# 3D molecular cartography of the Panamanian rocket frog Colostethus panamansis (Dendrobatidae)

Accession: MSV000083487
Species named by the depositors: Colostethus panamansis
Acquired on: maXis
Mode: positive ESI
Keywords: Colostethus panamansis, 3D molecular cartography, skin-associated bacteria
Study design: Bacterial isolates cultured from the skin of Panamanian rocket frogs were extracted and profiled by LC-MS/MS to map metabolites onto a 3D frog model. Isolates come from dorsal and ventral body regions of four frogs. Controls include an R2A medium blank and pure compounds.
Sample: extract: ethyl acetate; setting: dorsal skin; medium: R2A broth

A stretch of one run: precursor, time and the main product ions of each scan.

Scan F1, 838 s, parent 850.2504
223.0661   23
285.0040   19
297.0815   15
299.0632   58
355.0705   100
356.0673   20
359.0299   21
371.1089   42
373.0848   18
429.0870   16

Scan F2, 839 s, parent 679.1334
198.0320   7
329.0832   10
373.0431   100
374.0433   34
375.0410   9
495.2641   11
496.2563   8
551.3527   12
552.3246   8
677.4191   13

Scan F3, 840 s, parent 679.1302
194.0241   14
287.1472   9
329.0839   9
355.0291   10
373.0406   100
374.0424   28
495.2834   5
607.3815   8
608.3878   6
677.4060   6

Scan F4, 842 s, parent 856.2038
299.0650   32
357.0760   35
358.0643   31
359.0642   22
361.0418   19
372.1042   18
373.0495   31
430.0886   19
448.1171   19
856.2060   100

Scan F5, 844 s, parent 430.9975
184.9769   8
192.0466   7
194.0227   8
220.0062   8
258.0157   8
276.0096   10
311.0521   9
355.0356   16
373.0415   100
375.0349   9

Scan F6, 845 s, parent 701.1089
184.9775   12
194.0213   44
333.0469   20
351.0605   52
352.0607   15
373.0403   100
375.0474   11
544.0689   21
545.0742   12
546.1077   12

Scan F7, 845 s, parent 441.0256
184.9846   18
194.0190   14
234.0126   13
244.9389   9
262.0555   10
311.0392   11
355.0328   22
372.1707   9
373.0438   100
374.0432   9

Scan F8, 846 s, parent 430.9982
194.0171   7
204.0069   18
274.0115   18
276.0207   10
288.0230   7
311.0435   12
314.0075   8
355.0308   16
373.0411   100
374.0440   16

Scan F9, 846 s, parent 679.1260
184.9822   5
194.0254   4
251.0331   3
329.0783   3
351.0663   3
355.0311   11
373.0392   100
374.0408   10
375.0264   3
677.4180   3

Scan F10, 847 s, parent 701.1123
194.0214   47
226.9520   8
333.0479   16
351.0565   51
355.0255   8
373.0404   100
374.0408   20
375.0284   7
430.9962   9
544.0775   20

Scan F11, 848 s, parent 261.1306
137.0566   5
161.1147   5
165.0750   5
180.0730   4
219.1712   5
244.1912   5
259.1178   5
261.1311   100

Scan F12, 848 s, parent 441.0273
192.0433   5
194.0172   9
204.0054   11
268.9955   8
274.0146   7
314.0039   6
329.0662   5
355.0298   22
373.0423   100
374.0481   13

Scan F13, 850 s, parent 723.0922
158.9637   8
184.9735   8
226.9514   8
244.9297   7
355.0243   7
373.0409   100
374.0388   13
441.0278   6
624.0603   6
723.0942   76

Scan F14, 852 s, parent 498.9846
158.9632   28
194.0234   6
226.9501   43
270.0162   6
274.0026   5
311.0489   6
355.0246   12
373.0402   100
374.0448   19
430.9976   7

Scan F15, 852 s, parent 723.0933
216.9187   11
226.9525   12
373.0414   100
374.0382   17
375.0360   9
395.0286   7
496.8380   7
535.0295   6
721.4754   7
723.0977   61

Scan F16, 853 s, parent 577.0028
204.0051   3
274.0091   5
275.0169   3
276.0275   3
355.0332   8
373.0413   100
374.0421   12
375.0466   4
441.0274   11
575.3774   3

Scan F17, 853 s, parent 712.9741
216.9217   4
226.9572   5
251.0341   4
373.0406   100
374.0473   11
375.0395   8
441.0290   54
442.0356   8
481.0229   6
509.0144   12

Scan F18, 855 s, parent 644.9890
194.0222   4
226.9477   3
355.0333   5
373.0409   100
374.0451   14
375.0452   8
441.0309   19
442.0327   6
443.0139   2
509.0248   4

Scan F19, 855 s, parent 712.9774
226.9482   7
373.0395   100
374.0449   15
375.0333   5
413.0353   4
441.0304   60
442.0305   10
443.0314   5
481.0233   6
509.0128   6

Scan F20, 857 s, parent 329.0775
156.0251   12
172.0401   14
173.0480   4
180.0237   20
198.0368   100
199.0382   4
241.0622   4
282.1700   3
287.0657   31
329.0747   33

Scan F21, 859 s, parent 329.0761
156.0285   19
172.0382   29
180.0263   42
198.0380   100
199.0422   12
241.0580   5
270.0386   4
287.0652   30
288.0694   7
329.0763   60

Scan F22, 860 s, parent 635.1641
172.0394   8
180.0262   14
198.0374   22
287.0678   4
329.0776   100
330.0798   16
331.0731   5
373.0392   2

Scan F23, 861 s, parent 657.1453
194.0215   100
195.0237   7
196.0181   5
263.0435   4
291.0388   8
333.0507   24
351.0593   84
352.0598   17
353.0528   4
373.0550   7

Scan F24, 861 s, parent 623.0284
331.9535   9
393.9739   19
413.9769   18
415.9742   10
455.9842   16
475.9957   20
477.9887   32
540.0049   90
558.0189   32
623.0308   100

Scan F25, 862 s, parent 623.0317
393.9705   22
413.9788   12
415.9695   13
455.9828   17
475.9927   24
477.9909   27
540.0081   86
541.0134   12
558.0126   29
623.0322   100

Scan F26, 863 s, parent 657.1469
194.0224   87
195.0262   7
201.0240   12
263.0390   4
319.0230   6
329.0840   5
333.0475   29
340.2390   4
351.0597   100
352.0598   18

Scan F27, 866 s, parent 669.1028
244.0175   7
248.0479   7
273.0202   74
275.0161   38
301.0133   7
319.0246   100
320.0269   20
321.0252   39
363.0191   7
622.0270   26

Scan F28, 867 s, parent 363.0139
122.9386   7
159.9713   8
159.9911   7
161.9870   10
177.9814   17
228.9935   9
230.0033   13
273.0200   100
274.0193   10
275.0165   22

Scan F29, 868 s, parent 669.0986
272.9823   6
273.0186   85
274.0222   8
275.0151   31
319.0262   100
320.0202   11
321.0201   28
363.0163   15
365.0049   7
622.0396   18

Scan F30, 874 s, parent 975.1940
273.0248   20
317.0282   13
319.0247   100
320.0259   18
321.0184   26
322.0289   16
329.0761   13
363.0164   69
365.0002   17
669.1111   26

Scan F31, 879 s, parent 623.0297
331.9531   11
393.9697   17
413.9767   12
415.9725   13
455.9879   18
475.9919   20
477.9877   34
540.0062   83
558.0167   25
623.0330   100

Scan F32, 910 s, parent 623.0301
393.9700   26
413.9774   15
415.9735   13
455.9878   23
475.9947   29
477.9899   32
540.0071   94
541.0085   12
558.0170   36
623.0325   100

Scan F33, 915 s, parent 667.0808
212.1419   10
300.1546   14
403.2070   10
434.2696   10
527.1973   14
561.4755   13
573.8238   11
622.0295   100
623.0206   11
665.0650   10

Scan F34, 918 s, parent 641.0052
113.0729   41
130.0495   42
229.1595   72
314.1872   39
376.0077   37
458.5438   39
515.8972   37
579.9947   42
599.1042   40
602.0460   100

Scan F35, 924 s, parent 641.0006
126.0564   70
158.0624   43
182.1669   41
210.0864   59
229.1223   47
373.8215   41
477.0550   42
586.0822   58
602.0236   100
623.1378   42

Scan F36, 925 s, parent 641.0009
159.0867   100
200.1386   77
244.1302   68
311.0107   62
471.1480   69
471.2014   73
553.4430   61
602.0195   99
638.3208   74
641.0067   73

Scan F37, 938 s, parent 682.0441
120.0801   9
255.0972   10
458.2300   10
493.2126   9
514.8377   9
540.0027   12
544.1799   11
622.0299   100
623.0322   39
665.1641   11

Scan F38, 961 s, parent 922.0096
130.0870   11
136.0625   19
147.0740   8
276.1151   8
427.0584   8
569.0853   10
622.6999   9
644.0151   9
688.5513   9
922.0089   100

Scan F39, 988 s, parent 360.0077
112.0540   8
152.0563   100
165.0867   8
178.0065   8
202.0781   8
231.0317   8
271.0700   7
297.0673   7
319.9779   12
321.8300   7

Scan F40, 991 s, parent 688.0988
152.0566   100
153.0643   13
213.0935   8
255.1550   6
364.0659   19
386.1853   6
424.7917   7
606.2441   6
621.9909   7
622.0358   7

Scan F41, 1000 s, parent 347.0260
119.0139   6
136.0610   64
152.0570   100
175.1122   7
213.0315   8
226.0030   7
234.9027   6
278.0686   6
318.9227   7
347.0262   23

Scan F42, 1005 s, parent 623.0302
393.9697   20
413.9783   13
415.9741   13
455.9890   21
475.9940   21
477.9897   35
540.0071   90
541.0079   12
558.0169   27
623.0323   100

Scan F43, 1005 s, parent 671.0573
120.9640   15
136.0609   11
152.0581   17
307.0322   10
347.0245   100
349.0301   8
380.0141   6
622.0202   7
623.0398   13
628.0553   6

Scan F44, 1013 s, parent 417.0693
97.0280   7
126.0650   7
152.0527   12
159.0549   34
178.0714   6
187.0467   6
205.0596   100
206.0684   9
236.8438   8
249.9448   7

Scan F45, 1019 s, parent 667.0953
97.0282   10
152.0579   11
325.0375   22
343.8905   8
540.0031   9
558.0086   13
622.0276   100
623.0314   15
624.0042   10
624.0394   11

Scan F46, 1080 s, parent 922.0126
116.0085   8
324.0534   8
348.0842   7
353.1742   7
363.0029   11
530.8812   7
573.9630   7
609.8671   8
675.6962   8
922.0150   100

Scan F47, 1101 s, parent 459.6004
97.0331   9
129.1016   28
136.0617   55
152.0541   100
153.0586   15
250.0843   9
299.1178   9
330.0666   13
344.1934   8
348.0743   12

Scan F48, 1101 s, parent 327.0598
97.0290   9
112.0507   70
113.0534   6
136.0621   100
137.0644   15
152.0583   7
176.9909   12
179.0462   5
193.0929   7
203.0239   4

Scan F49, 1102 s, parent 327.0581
97.0301   9
112.0513   61
113.0504   6
136.0640   100
137.0642   18
166.0830   5
178.0157   5
240.0904   4
282.1334   8
316.7093   5

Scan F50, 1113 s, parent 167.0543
96.0867   48
98.0643   55
103.0518   34
138.8415   40
139.1224   42
149.0255   48
151.0256   100
153.0226   41
167.0549   39

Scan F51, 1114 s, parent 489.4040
148.0610   9
211.0515   7
273.0975   6
276.0692   7
310.9549   7
426.3298   6
444.3503   100
445.3548   21
446.3448   16
489.4065   48

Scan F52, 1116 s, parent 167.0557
103.0486   19
122.0825   21
123.0799   15
125.0617   32
133.0141   58
149.0428   21
150.9804   16
151.0250   100
155.0191   15
167.0543   49

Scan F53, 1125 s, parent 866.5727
188.0920   9
252.0495   8
261.1353   7
563.5015   100
564.5085   27
622.0291   18
624.0195   7
782.5219   8
783.5248   7
864.4394   7

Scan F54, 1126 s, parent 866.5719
190.9883   8
220.0351   15
286.0698   10
389.0905   6
563.5037   100
564.5110   30
565.4948   7
622.0274   15
623.0443   8
783.5410   6

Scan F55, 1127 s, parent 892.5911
126.0596   7
220.0329   8
304.0883   9
348.0654   7
408.0406   7
589.5195   100
590.5305   45
591.5283   13
748.4672   7
808.5501   8

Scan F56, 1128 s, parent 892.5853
149.1370   8
162.9581   7
220.0360   21
233.2267   9
369.1635   9
414.0785   8
589.5186   100
590.5129   18
719.1708   7
808.5538   13

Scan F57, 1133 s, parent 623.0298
331.9544   13
393.9714   28
413.9766   14
415.9729   12
455.9869   20
475.9941   23
477.9894   38
540.0059   85
558.0156   32
623.0326   100

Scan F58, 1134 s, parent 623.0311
393.9704   22
413.9760   14
415.9731   14
455.9869   18
475.9927   21
477.9901   37
540.0067   93
541.0101   13
558.0165   32
623.0320   100

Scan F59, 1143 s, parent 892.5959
206.1045   5
220.0323   9
268.0687   6
304.0794   8
326.0696   5
589.5215   100
590.5213   42
591.5078   13
809.5529   5
892.5870   4

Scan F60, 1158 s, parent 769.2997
95.0556   8
131.0326   16
146.9810   9
184.0702   11
192.0219   8
231.0427   9
680.3086   9
767.2639   21
767.3539   16
769.3055   100
